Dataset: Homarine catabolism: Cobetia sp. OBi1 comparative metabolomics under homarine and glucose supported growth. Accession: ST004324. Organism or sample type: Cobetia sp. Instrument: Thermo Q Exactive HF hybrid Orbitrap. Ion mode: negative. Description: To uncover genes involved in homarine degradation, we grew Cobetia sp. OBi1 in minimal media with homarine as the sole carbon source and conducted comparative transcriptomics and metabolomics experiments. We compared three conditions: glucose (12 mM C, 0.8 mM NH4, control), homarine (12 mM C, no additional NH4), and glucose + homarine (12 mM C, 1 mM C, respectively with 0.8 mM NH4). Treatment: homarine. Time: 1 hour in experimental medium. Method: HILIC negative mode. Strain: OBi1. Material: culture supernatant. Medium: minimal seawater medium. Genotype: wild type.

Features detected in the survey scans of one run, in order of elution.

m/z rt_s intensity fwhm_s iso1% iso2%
182.009 738 2.2e5 12 - -
61.036 738 7.9e4 32 - -
142.980 738 7.1e4 20 - -
170.009 739 1.1e5 9 - -
119.024 739 4.8e4 4 - -
122.035 740 1.5e5 5 - -
93.008 740 1.2e5 19 - -
144.056 740 8.0e4 8 - -
138.019 740 2.2e5 16 - -
94.029 740 1.5e5 14 - -
61.007 741 4.9e4 6 - -
227.202 742 5.9e4 6 - -
129.030 744 5.2e4 39 - -
103.998 744 5.2e4 27 - -
166.050 744 4.7e4 15 - -
375.132 745 1.6e5 12 - -
173.083 745 8.0e4 12 - -
415.143 745 5.1e4 5 - -
416.146 747 3.6e5 12 - -
141.001 747 1.7e5 31 - -
375.120 748 2.9e5 14 - -
591.249 748 1.0e5 9 - -
415.112 748 8.7e4 16 - -
355.154 749 9.9e4 16 - -
433.110 749 7.2e4 11 - -
227.202 749 6.3e4 16 - -
227.619 749 6.1e4 20 - -
200.997 750 5.0e4 13 - -
167.001 751 1.3e5 15 - -
61.027 751 7.0e4 28 - -
249.971 751 5.5e4 24 - -
61.005 752 5.2e4 17 - -
161.009 753 1.3e5 8 - -
406.903 753 1.3e5 70 - -
191.020 753 1.2e5 11 - -
130.040 754 2.6e5 5 - -
159.067 754 2.3e5 6 - -
118.040 754 2.2e5 5 - -
107.043 754 2.1e5 16 - -
157.051 754 1.8e5 4 - -
